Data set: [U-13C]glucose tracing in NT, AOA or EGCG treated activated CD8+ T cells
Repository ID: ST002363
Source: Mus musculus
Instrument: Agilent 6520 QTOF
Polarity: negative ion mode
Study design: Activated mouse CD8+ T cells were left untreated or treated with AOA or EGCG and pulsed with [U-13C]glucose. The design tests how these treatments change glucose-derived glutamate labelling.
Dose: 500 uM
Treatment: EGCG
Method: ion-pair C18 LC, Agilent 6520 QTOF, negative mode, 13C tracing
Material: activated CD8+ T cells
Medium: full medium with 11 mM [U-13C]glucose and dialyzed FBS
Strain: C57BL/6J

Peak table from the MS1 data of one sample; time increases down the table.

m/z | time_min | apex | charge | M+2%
326.997 | 2.22 | 1.3e3 | - | -
256.999 | 2.22 | 1.1e3 | - | -
146.966 | 2.23 | 3.5e3 | - | -
263.001 | 2.23 | 1.1e3 | - | -
146.017 | 2.23 | 1.1e3 | - | -
218.991 | 2.23 | 1.3e3 | - | -
230.997 | 2.23 | 1.3e3 | - | -
385.004 | 2.23 | 1.2e3 | - | -
417.007 | 2.24 | 1.2e3 | - | -
246.997 | 2.24 | 1.2e3 | - | -
294.997 | 2.24 | 1.2e3 | - | -
226.992 | 2.24 | 2.8e3 | - | -
393.003 | 2.24 | 1.4e3 | - | -
202.996 | 2.24 | 1.3e3 | - | -
387.015 | 2.24 | 1.2e3 | - | -
339.004 | 2.25 | 1.4e3 | - | -
283.001 | 2.25 | 1.3e3 | - | -
337.014 | 2.25 | 1.3e3 | - | -
319.006 | 2.25 | 1.4e3 | - | -
351.005 | 2.25 | 1.3e3 | - | -
401.014 | 2.25 | 1.1e3 | - | -
389.006 | 2.25 | 1.1e3 | - | -
264.995 | 2.26 | 1.4e3 | - | -
256.996 | 2.26 | 1.2e3 | - | -
308.998 | 2.26 | 1.8e3 | - | -
360.998 | 2.26 | 1.6e3 | - | -
407.002 | 2.26 | 1.3e3 | - | -
305.012 | 2.26 | 1.3e3 | - | -
385.010 | 2.26 | 1.2e3 | - | -
421.009 | 2.26 | 1.1e3 | - | -
303.004 | 2.27 | 1.3e3 | - | -
381.005 | 2.27 | 1.3e3 | - | -
291.005 | 2.27 | 2.1e3 | - | -
401.009 | 2.27 | 1.3e3 | - | -
391.004 | 2.27 | 1.6e3 | - | -
394.998 | 2.27 | 1.4e3 | - | -
327.001 | 2.27 | 1.3e3 | - | -
71.014 | 2.28 | 2.1e3 | - | -
280.996 | 2.28 | 1.5e3 | - | -
433.011 | 2.28 | 1.1e3 | - | -
251.002 | 2.28 | 1.3e3 | - | -
419.007 | 2.28 | 1.2e3 | - | -
180.993 | 2.28 | 1.1e3 | - | -
391.001 | 2.29 | 1.7e3 | - | -
407.008 | 2.29 | 1.3e3 | - | -
278.992 | 2.29 | 1.2e3 | - | -
129.019 | 2.29 | 4.2e3 | - | -
177.007 | 2.29 | 2.3e3 | - | -
369.003 | 2.29 | 1.3e3 | - | -
268.996 | 2.30 | 1.8e3 | - | -
389.002 | 2.30 | 1.3e3 | - | -
295.001 | 2.30 | 1.3e3 | - | -
191.005 | 2.30 | 1.2e3 | - | -
431.007 | 2.30 | 1.2e3 | - | -
255.011 | 2.30 | 1.2e3 | - | -
457.001 | 2.30 | 1.2e3 | - | -
301.001 | 2.30 | 1.8e3 | - | -
405.010 | 2.31 | 1.9e3 | - | -
407.001 | 2.31 | 1.2e3 | - | -
103.031 | 2.31 | 1.1e3 | - | -
413.006 | 2.31 | 1.1e3 | - | -
102.028 | 2.31 | 1.3e3 | - | -
435.005 | 2.31 | 1.3e3 | - | -
385.004 | 2.31 | 1.3e3 | - | -
333.009 | 2.31 | 1.2e3 | - | -
230.994 | 2.31 | 1.3e3 | - | -
278.991 | 2.31 | 1.2e3 | - | -
285.000 | 2.31 | 1.2e3 | - | -
328.999 | 2.32 | 1.5e3 | - | -
357.005 | 2.32 | 1.5e3 | - | -
250.998 | 2.32 | 1.4e3 | - | -
367.008 | 2.32 | 1.2e3 | - | -
180.993 | 2.32 | 1.2e3 | - | -
281.000 | 2.33 | 1.6e3 | - | -
246.999 | 2.33 | 1.5e3 | - | -
324.998 | 2.33 | 1.4e3 | - | -
449.012 | 2.33 | 1.3e3 | - | -
287.003 | 2.33 | 1.3e3 | - | -
457.008 | 2.33 | 1.1e3 | - | -
411.002 | 2.33 | 1.4e3 | - | -
421.009 | 2.33 | 1.3e3 | - | -
471.009 | 2.33 | 1.2e3 | - | -
244.995 | 2.34 | 2.2e3 | - | -
360.997 | 2.34 | 1.7e3 | - | -
363.004 | 2.34 | 1.3e3 | - | -
378.997 | 2.34 | 1.2e3 | - | -
361.000 | 2.35 | 1.8e3 | - | -
262.999 | 2.35 | 1.6e3 | - | -
252.998 | 2.35 | 1.3e3 | - | -
220.999 | 2.35 | 1.1e3 | - | -
256.995 | 2.35 | 1.5e3 | - | -
133.039 | 2.35 | 1.4e3 | - | -
191.011 | 2.35 | 1.3e3 | - | -
421.006 | 2.35 | 1.2e3 | - | -
349.006 | 2.35 | 1.2e3 | - | -
130.023 | 2.36 | 2.6e3 | - | -
132.029 | 2.36 | 1.5e3 | - | -
131.025 | 2.36 | 1.5e3 | - | -
423.005 | 2.36 | 1.4e3 | - | -
238.996 | 2.36 | 1.2e3 | - | -
317.007 | 2.36 | 1.2e3 | - | -
173.009 | 2.36 | 3.7e3 | - | -
176.019 | 2.36 | 2.2e3 | - | -
355.009 | 2.36 | 2.1e3 | - | -
194.993 | 2.36 | 1.8e3 | - | -
359.003 | 2.36 | 1.4e3 | - | -
174.013 | 2.36 | 1.3e3 | - | -
178.026 | 2.36 | 2.1e3 | - | -
330.996 | 2.36 | 1.8e3 | - | -
224.999 | 2.36 | 1.3e3 | - | -
417.009 | 2.36 | 1.3e3 | - | -
230.999 | 2.37 | 1.5e3 | - | -
146.017 | 2.37 | 1.4e3 | - | -
327.001 | 2.37 | 1.4e3 | - | -
337.012 | 2.37 | 1.3e3 | - | -
244.996 | 2.37 | 2.0e3 | - | -
341.002 | 2.38 | 2.2e3 | - | -
335.004 | 2.38 | 1.4e3 | - | -
207.002 | 2.38 | 1.4e3 | - | -
133.042 | 2.38 | 1.3e3 | - | -
299.001 | 2.38 | 1.3e3 | - | -
293.000 | 2.38 | 1.2e3 | - | -
159.007 | 2.38 | 1.2e3 | - | -
391.000 | 2.38 | 1.8e3 | - | -
469.014 | 2.38 | 1.2e3 | - | -
260.997 | 2.38 | 1.2e3 | - | -
162.995 | 2.38 | 1.2e3 | - | -
334.999 | 2.38 | 1.2e3 | - | -
409.002 | 2.38 | 1.1e3 | - | -
337.008 | 2.38 | 1.6e3 | - | -
294.996 | 2.38 | 1.4e3 | - | -
252.994 | 2.38 | 1.4e3 | - | -
285.003 | 2.38 | 1.4e3 | - | -
381.000 | 2.38 | 1.4e3 | - | -
397.008 | 2.38 | 1.1e3 | - | -
347.001 | 2.38 | 1.1e3 | - | -
191.008 | 2.39 | 1.2e3 | - | -
264.994 | 2.39 | 2.2e3 | - | -
307.003 | 2.39 | 1.5e3 | - | -
437.010 | 2.39 | 1.4e3 | - | -
403.009 | 2.40 | 1.2e3 | - | -
439.007 | 2.40 | 1.2e3 | - | -
397.003 | 2.40 | 1.2e3 | - | -
319.000 | 2.40 | 1.7e3 | - | -
435.006 | 2.40 | 1.4e3 | - | -
238.995 | 2.40 | 1.1e3 | - | -
241.006 | 2.41 | 2.5e3 | - | -
267.000 | 2.41 | 1.3e3 | - | -
399.008 | 2.41 | 1.3e3 | - | -
413.007 | 2.41 | 1.3e3 | - | -
191.004 | 2.41 | 1.2e3 | - | -
315.003 | 2.41 | 1.3e3 | - | -
273.012 | 2.42 | 1.9e3 | - | -
303.002 | 2.42 | 1.5e3 | - | -
353.040 | 2.42 | 2.6e3 | - | -
283.003 | 2.42 | 1.6e3 | - | -
369.003 | 2.42 | 1.4e3 | - | -
433.008 | 2.42 | 1.2e3 | - | -
415.006 | 2.42 | 1.1e3 | - | -
300.999 | 2.42 | 1.7e3 | - | -
321.005 | 2.42 | 1.6e3 | - | -
383.008 | 2.42 | 1.4e3 | - | -
252.999 | 2.43 | 1.2e3 | - | -
262.997 | 2.43 | 1.5e3 | - | -
453.008 | 2.43 | 1.3e3 | - | -
274.998 | 2.43 | 1.2e3 | - | -
339.003 | 2.44 | 1.9e3 | - | -
251.001 | 2.44 | 1.5e3 | - | -
228.998 | 2.44 | 1.5e3 | - | -
395.002 | 2.44 | 1.4e3 | - | -
371.005 | 2.44 | 1.3e3 | - | -
347.005 | 2.44 | 1.2e3 | - | -
287.003 | 2.44 | 1.3e3 | - | -
377.004 | 2.44 | 1.2e3 | - | -
177.003 | 2.44 | 2.2e3 | - | -
381.000 | 2.44 | 1.3e3 | - | -
280.996 | 2.45 | 2.1e3 | - | -
337.006 | 2.45 | 1.6e3 | - | -
317.000 | 2.45 | 1.4e3 | - | -
268.995 | 2.45 | 1.9e3 | - | -
234.993 | 2.45 | 1.4e3 | - | -
335.004 | 2.45 | 1.3e3 | - | -
284.999 | 2.45 | 1.1e3 | - | -
419.009 | 2.46 | 1.5e3 | - | -
387.011 | 2.46 | 1.3e3 | - | -
260.999 | 2.46 | 1.2e3 | - | -
315.007 | 2.46 | 1.2e3 | - | -
357.001 | 2.46 | 1.6e3 | - | -
278.994 | 2.46 | 1.6e3 | - | -
252.995 | 2.46 | 1.5e3 | - | -
339.000 | 2.46 | 1.8e3 | - | -
236.990 | 2.46 | 1.2e3 | - | -
469.010 | 2.46 | 1.2e3 | - | -
323.005 | 2.47 | 2.3e3 | - | -
289.006 | 2.47 | 1.4e3 | - | -
287.000 | 2.47 | 1.3e3 | - | -
385.002 | 2.47 | 1.2e3 | - | -
443.005 | 2.47 | 1.1e3 | - | -
355.012 | 2.47 | 2.0e3 | - | -
333.005 | 2.47 | 1.4e3 | - | -
